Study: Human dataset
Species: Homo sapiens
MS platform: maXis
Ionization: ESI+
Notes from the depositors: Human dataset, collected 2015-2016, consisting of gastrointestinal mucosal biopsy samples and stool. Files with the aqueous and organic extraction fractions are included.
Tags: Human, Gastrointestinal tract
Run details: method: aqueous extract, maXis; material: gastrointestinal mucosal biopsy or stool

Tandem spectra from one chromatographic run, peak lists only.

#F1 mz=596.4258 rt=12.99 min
133.0900 38
142.9392 63
158.0926 45
167.0614 37
171.1013 37
185.0783 39
203.1809 37
213.2270 34
222.0835 34
223.1482 34
252.1192 42
257.2395 36
273.1770 39
284.9781 47
289.1663 37
291.1689 37
301.1367 38
303.9337 40
321.0232 38
334.1934 39
341.1747 38
345.1884 42
371.2498 40
377.2188 80
391.1879 37
428.0581 36
446.2903 34
472.3339 39
488.3348 39
564.3861 37
568.4966 37
571.7477 43
590.2271 37
593.9369 48
596.4268 1000

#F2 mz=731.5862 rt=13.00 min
184.0783 1000
339.2986 198
340.3015 41
392.3078 47
731.5861 849

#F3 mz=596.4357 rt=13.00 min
111.1245 50
125.1333 49
142.9428 50
144.9511 41
145.0516 44
155.9976 41
177.1218 46
178.1221 49
184.0812 55
187.7762 45
215.1246 49
242.1025 44
255.1750 51
258.2547 44
289.1666 120
292.1816 43
294.1727 42
324.0116 44
331.1938 41
339.1598 43
348.1806 46
356.7225 45
371.2415 44
377.2248 168
433.2541 42
452.7114 45
465.2784 44
481.3022 68
482.6922 49
485.3029 43
515.3774 44
521.3121 46
524.1116 50
526.7726 55
563.3914 47
596.4360 1000

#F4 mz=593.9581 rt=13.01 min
112.0526 368
122.0704 413
133.0897 413
142.9430 955
144.9451 394
172.0491 368
175.1053 439
213.0392 361
213.1553 510
238.0769 361
245.1399 374
264.2706 329
286.2208 729
286.7199 419
289.1677 1000
319.1078 471
327.2192 387
333.2045 562
338.1817 394
345.2011 581
349.1419 335
377.2359 484
389.2670 419
401.2677 458
413.3072 445
418.9385 381
433.2446 381
447.3980 465
507.3823 368
554.7172 490
592.3871 361

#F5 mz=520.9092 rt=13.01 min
131.1112 97
144.0765 130
167.0717 139
177.1128 110
178.0213 114
181.0309 114
186.0207 110
197.2271 97
221.1429 101
242.1860 108
267.0037 121
267.2831 99
286.9657 99
291.1733 108
293.9648 117
301.1595 110
331.2155 116
345.1987 123
347.1868 207
357.2408 105
392.2246 101
413.9895 117
421.8526 99
437.2019 132
444.3591 123
447.1458 119
447.2690 103
465.7202 99
472.3887 99
473.3004 114
480.3934 95
481.2977 1000
482.3039 323
482.3953 110

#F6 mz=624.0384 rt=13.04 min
477.9919 52
540.0102 129
622.0334 1000

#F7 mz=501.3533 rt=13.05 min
113.1323 82
117.0883 97
118.9584 123
133.0885 107
145.1034 89
145.9619 100
160.0871 173
162.0194 71
223.0212 80
235.0505 97
239.0655 80
245.9277 103
265.0448 89
275.9570 107
279.9469 71
289.1575 79
313.2002 74
316.8906 79
323.2097 74
333.1081 116
359.2133 82
359.8654 71
365.2664 83
389.2225 76
394.7052 88
457.4004 74
459.2302 73
475.1696 76
498.5050 100
501.3545 1000

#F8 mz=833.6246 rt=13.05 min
95.0834 22
109.1011 30
129.0476 27
146.9805 56
184.0703 179
185.0746 23
186.0731 25
208.0070 27
231.9459 23
247.2075 24
291.2095 25
329.3097 23
330.3088 47
360.2690 25
361.2762 28
361.3450 23
372.2017 24
397.1336 22
502.3089 31
575.4887 30
605.5405 27
629.5482 31
646.8266 22
649.5126 42
650.5042 25
651.5333 34
651.6280 28
652.5283 53
684.6353 33
712.7402 23
775.5220 45
776.5967 25
808.2094 27
820.6837 23
831.5903 22
833.6238 1000

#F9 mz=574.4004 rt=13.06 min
95.0853 39
117.0930 32
133.0845 49
140.0552 26
151.1488 29
175.0222 32
198.1193 34
205.1899 27
228.0722 26
235.2056 27
242.2508 27
255.1534 31
257.2458 29
271.2422 26
277.1437 26
284.8002 30
293.2157 30
299.1769 35
331.2134 29
333.1914 60
346.7852 28
375.1835 33
419.2111 27
428.1302 27
444.3041 26
447.2813 28
457.3154 25
476.2030 28
487.3355 36
529.3969 28
553.8486 29
571.4539 26
572.5996 28
574.4006 1000

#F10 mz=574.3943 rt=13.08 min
111.1104 43
133.0823 33
135.1010 28
166.1628 34
184.0734 28
184.8837 38
197.1083 42
236.1001 28
247.1703 32
252.1326 29
258.1971 33
263.1231 34
273.2233 33
289.1624 49
294.1239 31
302.2780 30
308.9791 30
313.2107 31
331.0686 32
333.1847 56
334.1827 27
361.2050 26
427.3197 30
427.3814 33
428.3026 27
429.2779 31
471.3132 50
473.7312 33
487.3564 28
516.8931 33
522.6848 27
541.9872 32
563.3566 32
568.1498 26
571.4427 30
574.3921 1000

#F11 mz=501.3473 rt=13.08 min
122.0884 128
128.0051 108
150.1858 161
174.1168 110
211.0574 91
213.2259 98
220.9634 98
239.0843 110
241.1109 100
247.8771 98
301.2711 91
333.1878 89
369.2430 110
371.9867 118
387.2254 89
389.3248 104
390.9974 134
393.1661 91
405.9276 91
443.3695 91
445.3556 104
447.2915 150
459.3657 102
464.1710 106
493.0777 114
498.5216 96
499.3430 199
501.3509 1000

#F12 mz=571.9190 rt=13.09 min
125.1315 823
143.9667 698
157.0990 667
164.9180 927
166.0859 646
167.0325 688
173.0928 812
184.0733 854
189.0464 615
196.1049 625
237.9638 615
255.9148 562
273.1642 562
279.1960 594
285.2702 552
301.2658 615
306.1450 594
331.1699 594
335.1500 812
356.2393 604
382.2116 625
387.7419 760
389.2291 583
390.1999 1000
415.2518 656
430.4112 781
433.2448 583
477.2550 594
497.2531 635
505.3205 750
521.3132 604
563.3660 729
570.3076 844

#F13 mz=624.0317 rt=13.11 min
477.9875 44
540.0030 126
558.0133 41
622.0270 1000

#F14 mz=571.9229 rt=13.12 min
99.9205 541
131.0018 643
143.0876 734
161.1179 602
184.8853 561
186.9886 643
195.1097 745
221.1379 561
226.2334 755
233.1106 612
255.1626 673
267.1078 612
283.0092 684
293.2015 602
297.0466 582
301.1615 582
310.1656 541
333.1962 561
336.7979 551
338.2075 561
377.2165 561
389.2107 1000
397.3448 531
404.0813 673
421.2416 531
423.1817 571
424.6837 673
430.8669 510
437.2943 582
479.1049 510
479.2528 510
506.3348 500
520.7081 500
521.7338 969
569.3324 724
569.4474 643

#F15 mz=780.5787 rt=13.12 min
91.0539 48
92.0601 45
105.0669 57
145.9936 45
146.9809 130
161.1341 46
173.1397 46
184.0731 1000
185.0780 92
233.2047 61
264.2702 59
287.0767 45
322.3335 52
336.3327 50
358.2995 64
361.2707 220
362.2770 130
389.3052 204
390.3058 69
392.2850 84
392.3115 53
393.2951 83
420.3275 62
575.4884 55
577.5120 78
578.5146 51
596.4638 52
597.4813 59
598.4871 58
634.8828 55
641.5937 47
682.5552 50
721.4929 81
724.4889 61
778.5262 144
779.0234 93

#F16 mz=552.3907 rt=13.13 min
115.0758 46
117.0890 77
142.9391 250
144.0932 55
157.0144 45
170.9709 48
175.1337 38
176.1823 39
182.1312 49
184.0705 40
191.0199 45
219.1272 38
255.1634 41
255.2237 54
261.2126 40
273.1721 40
281.0539 39
289.1683 76
293.8869 46
315.1716 41
331.2082 41
333.1899 70
337.1419 42
347.1980 38
355.2519 39
389.2609 42
399.2661 47
413.2843 39
436.2114 38
483.3622 38
505.3188 46
506.3575 62
542.9132 49
549.3480 55
550.6248 56
552.3885 1000

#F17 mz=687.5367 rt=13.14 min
105.9523 47
109.0996 42
142.9390 40
148.0306 53
161.1234 44
162.9020 46
176.1322 56
184.0825 61
199.9798 57
201.0240 45
223.1294 68
252.0959 40
263.2373 56
291.1705 52
303.2599 58
316.1499 47
327.1437 70
334.1412 47
343.0916 103
356.0579 56
358.8539 40
359.0121 45
373.1249 44
377.2170 53
378.2491 79
380.9523 53
404.9901 50
436.1491 53
490.3885 41
504.3523 65
523.2802 58
549.4845 154
625.4388 41
668.6641 49
684.5788 42
687.5367 1000

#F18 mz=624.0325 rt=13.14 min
477.9877 52
540.0048 125
622.0281 1000

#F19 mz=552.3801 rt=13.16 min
60.8906 59
97.0782 54
98.9793 63
102.0884 55
111.1103 66
133.0866 53
142.9348 141
147.1125 51
173.1343 44
194.0169 53
221.1373 45
235.1202 59
246.1334 51
270.2802 60
271.1502 50
273.1538 48
276.7365 64
280.9119 46
281.1418 50
365.3072 54
368.3185 52
370.2589 48
385.2454 69
389.2377 48
403.3518 50
410.2032 45
414.2875 44
447.2828 49
449.3740 50
502.3580 44
506.3518 52
523.5839 51
552.3796 1000

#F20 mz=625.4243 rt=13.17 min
393.9627 68
455.9826 48
475.9813 47
477.9785 97
539.9940 212
540.9989 64
558.0077 59
622.0143 1000
623.0186 441
625.4206 116

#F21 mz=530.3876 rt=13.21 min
82.0258 86
109.0894 92
111.1147 107
113.1320 107
133.0858 185
135.1160 88
162.9840 105
175.1268 102
184.0688 86
192.8897 132
197.2302 88
235.1661 83
241.2675 92
261.9027 86
263.9591 132
265.0292 90
302.1421 100
307.2439 112
312.1680 83
321.0099 110
331.2294 85
333.1933 88
334.1953 97
343.2532 92
359.1663 86
365.1279 85
394.8380 86
400.2798 86
417.0232 98
434.1096 97
440.1607 88
447.2915 83
475.4075 146
506.3734 83
507.3311 83
530.3900 1000

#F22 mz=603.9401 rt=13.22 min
109.1040 98
115.9678 90
137.1360 91
150.1549 113
156.1421 86
159.0066 96
177.1132 101
184.8869 81
219.1825 179
236.9556 96
243.1829 93
245.1369 83
247.1734 105
276.0435 90
277.9690 98
285.0292 90
299.3258 111
301.1203 91
302.2181 103
323.2182 91
331.2221 163
377.1906 98
389.2556 86
413.2925 98
433.2483 91
447.3083 98
545.5490 121
557.3633 98
570.3860 103
587.8985 85
592.0750 86
600.5111 93
601.4321 109
601.4857 158
602.3148 138
603.9418 1000

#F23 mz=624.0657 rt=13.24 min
476.0168 41
478.0124 54
540.0331 156
558.0437 52
622.0615 1000

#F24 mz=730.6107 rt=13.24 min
85.9799 89
95.0897 84
97.1067 101
98.1102 107
107.0944 87
107.9498 87
109.0721 89
121.1089 89
124.0220 89
132.1217 91
135.1264 191
163.0222 91
165.1739 98
184.0809 930
207.2200 84
215.2337 111
235.7623 91
241.1617 90
265.2639 96
294.3298 153
307.3187 214
308.3048 184
312.3557 112
339.3056 1000
340.3090 250
341.3199 153
367.3319 107
392.3069 232
393.3165 110
552.5765 87
569.5500 86
587.5703 86
589.5853 155
590.5968 100
720.2897 90
728.5496 107

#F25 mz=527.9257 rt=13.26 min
95.0898 648
135.9790 602
136.0694 693
141.0555 659
151.0794 557
167.0904 875
175.0193 750
179.1218 545
183.0083 761
184.0828 659
185.9051 591
192.0753 591
214.1267 534
228.8426 602
233.1751 602
244.1156 557
244.8522 727
297.9064 659
301.1506 568
331.2255 568
332.1921 557
341.1351 591
354.0501 625
387.2431 580
389.1401 648
391.2329 705
402.7063 784
426.8524 682
451.8578 557
456.7853 682
461.1973 545
490.7444 557
505.3572 1000
526.3358 534

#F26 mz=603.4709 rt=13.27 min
199.1191 53
213.2437 60
225.1794 58
235.9086 67
245.1228 62
268.0169 75
277.1635 59
285.8548 79
289.1784 55
291.2202 57
301.1788 61
303.0411 58
322.8507 57
345.2719 56
359.1981 58
370.3253 69
377.2429 55
413.3353 68
421.3244 55
428.1618 61
440.2817 59
441.1080 73
443.6500 67
447.2917 57
487.0997 57
504.4538 65
531.5013 53
546.4393 55
569.4836 59
578.2646 54
600.5518 70
601.4965 60
601.5398 66
603.4709 1000

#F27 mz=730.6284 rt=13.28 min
49.0712 78
99.0895 67
124.0273 79
142.9494 91
153.1377 70
163.1608 96
164.9381 142
165.1397 65
184.0875 1000
257.2704 68
264.8631 68
265.2682 94
284.2942 77
307.2845 76
307.3232 119
308.3203 114
313.2913 101
316.3087 67
337.2989 132
337.3505 80
339.3145 908
340.3181 381
341.3171 226
392.3196 258
462.3323 138
466.3622 145
543.5807 70
547.5040 123
564.5278 69
583.5300 71
589.5944 138
591.5967 142
630.6133 75
668.5359 95
727.5027 64
727.5633 87

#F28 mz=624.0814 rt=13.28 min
394.0004 43
478.0255 62
540.0472 126
558.0580 50
622.0765 1000

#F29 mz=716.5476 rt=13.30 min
95.0861 70
104.1101 71
109.1069 113
121.1049 81
136.1225 68
139.1190 75
139.1541 82
151.0888 67
155.0161 67
169.0380 79
177.1658 70
184.0794 716
184.8974 68
216.0967 69
221.2466 83
239.2431 115
240.2566 64
264.2772 138
281.2767 65
283.2236 69
284.8205 63
319.2785 67
333.1975 72
337.2827 120
450.9034 67
521.1627 74
521.9076 69
535.4908 72
564.5976 71
575.5205 1000
575.8471 75
576.5232 382
577.5307 145
579.9088 69
652.9028 75
713.5117 75

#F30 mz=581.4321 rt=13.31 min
105.0697 79
115.0819 80
137.1006 62
160.9926 54
164.9257 65
193.8860 52
213.2309 71
216.9742 56
221.9863 71
245.9344 49
247.2517 60
260.0052 55
271.2169 62
283.2738 48
294.2138 54
301.1421 55
321.2884 51
322.0799 67
333.2084 78
339.1784 52
363.0353 63
377.2312 101
394.1879 55
399.1683 52
409.2431 67
419.2806 54
431.2747 55
455.3547 55
489.4854 52
490.4270 48
506.1655 59
524.2394 52
550.3768 60
579.3651 200
579.4377 62
581.4301 1000

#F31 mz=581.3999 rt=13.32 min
117.0907 81
123.0782 84
123.1157 106
135.1103 84
137.0697 88
137.1349 101
155.1832 94
156.0163 130
160.0745 113
164.9166 79
166.1594 110
203.0652 101
242.0181 79
242.8475 101
270.1913 125
271.1986 113
277.1327 86
289.0988 86
292.1010 79
297.1266 96
334.8573 98
377.2067 132
385.2430 130
411.2454 96
414.9137 88
415.2944 83
505.3187 89
520.7119 93
564.3773 116
578.8431 81
579.3406 191
579.6277 83
581.3997 1000

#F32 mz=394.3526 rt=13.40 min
134.0984 204
135.1017 27
199.0322 9
322.2568 22
323.2658 49
324.2703 18
394.3527 1000

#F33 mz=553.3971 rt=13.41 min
110.0440 40
117.0909 43
133.0876 40
230.9985 51
247.1974 43
280.8053 40
304.9878 45
312.1888 41
313.1840 1000
314.1891 200
315.1805 104
333.2027 42
509.4402 40
553.3947 383

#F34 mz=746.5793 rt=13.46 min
109.1022 48
111.1329 44
120.9674 60
121.1044 53
135.0853 47
135.1211 80
164.0110 53
168.0748 41
184.0754 1000
263.2403 44
266.2570 51
267.2719 46
308.2991 76
310.3156 53
341.3098 59
387.2972 59
601.5259 57
602.5323 96
603.5427 84
604.5497 119
605.5550 612
606.5645 242
607.5635 43
703.4785 44
704.4871 45

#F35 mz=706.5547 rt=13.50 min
91.0147 56
96.0900 50
109.1086 57
116.0724 49
117.0940 42
121.8389 48
125.0041 59
141.1673 57
155.0122 81
165.1642 49
184.0773 1000
185.0817 151
217.1099 40
233.1868 45
240.9976 44
284.2825 59
284.8183 44
313.2774 82
314.2820 86
351.2257 52
369.7895 53
370.3593 48
419.0692 44
428.1516 41
466.3385 44
482.1598 47
495.2758 78
547.0426 43
551.3282 47
563.5157 168
565.6147 41
583.5856 44
596.4385 47
702.5637 54
703.6073 42
706.5521 109

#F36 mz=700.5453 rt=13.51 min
95.0857 46
105.0713 48
111.1212 47
121.1052 51
123.1211 88
136.1591 50
138.1401 52
151.1493 49
159.1034 58
175.1567 57
184.0792 153
187.0898 49
211.1828 46
245.2297 116
266.2914 125
279.2794 105
280.2883 50
308.2393 57
311.2704 81
312.3325 47
313.2872 84
337.2826 1000
337.3308 50
338.2859 256
339.2996 73
341.1788 48
364.2731 183
365.2786 51
390.2849 48
446.7157 48
559.5157 129
561.5389 59
563.5134 72
647.3301 47
698.5013 79
699.0030 67

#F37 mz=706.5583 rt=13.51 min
95.0838 76
107.0858 42
119.0884 44
120.9962 46
124.9996 51
143.0020 47
153.1304 41
184.0786 1000
185.0850 136
240.2464 41
248.2177 40
313.2762 145
401.7364 41
446.3167 41
489.4835 49
552.3490 41
565.5621 54
614.5290 48
634.5579 46
703.5562 56
706.5555 59

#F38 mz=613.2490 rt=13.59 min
148.9866 58
185.9627 58
189.0958 75
190.1003 65
221.0323 101
225.0876 77
263.1219 70
271.1006 65
274.8313 56
281.1115 70
283.2619 49
284.8365 63
303.1920 77
306.9829 46
309.0032 57
327.3539 46
337.1876 62
341.2183 69
363.3283 50
375.3038 50
383.0450 61
407.1560 75
422.8264 58
445.3711 50
467.2974 53
486.6629 61
503.1212 69
517.2911 85
559.5325 58
568.3408 62
575.0756 54
610.3362 57
610.4413 85
611.4367 81
611.5399 107
613.2485 1000

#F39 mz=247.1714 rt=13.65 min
79.0893 63
101.8877 116
106.0670 73
107.0602 168
110.0716 68
116.9581 56
116.9753 111
121.0892 111
124.0890 1000
125.0839 135
131.0027 87
133.1019 68
133.9771 81
145.9658 54
148.0897 358
149.0936 158
151.1138 68
162.9892 99
163.0653 84
163.9855 69
164.1331 101
165.1170 434
183.0267 89
184.9870 91
188.0874 101
189.1158 195
191.1310 81
191.9784 107
201.8863 66
203.1447 76
206.1390 51
213.8760 51
215.1074 69
221.1193 99
230.1363 76
230.1966 63

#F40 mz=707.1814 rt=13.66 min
158.9662 119
162.0515 125
166.0627 136
184.0752 869
211.9906 138
224.0736 162
225.0414 123
229.0249 157
234.1826 127
279.2033 140
285.0150 175
287.0195 159
302.0904 140
312.3367 123
339.2765 151
341.3227 144
343.0222 175
344.0088 123
355.0863 440
356.0763 259
357.0795 241
358.0685 209
359.0331 192
360.0381 129
361.0310 166
374.1048 271
447.1218 119
455.3446 142
473.1713 123
505.3275 119
539.1470 125
558.4528 131
566.5780 138
569.3281 134
705.5298 129
707.1766 1000
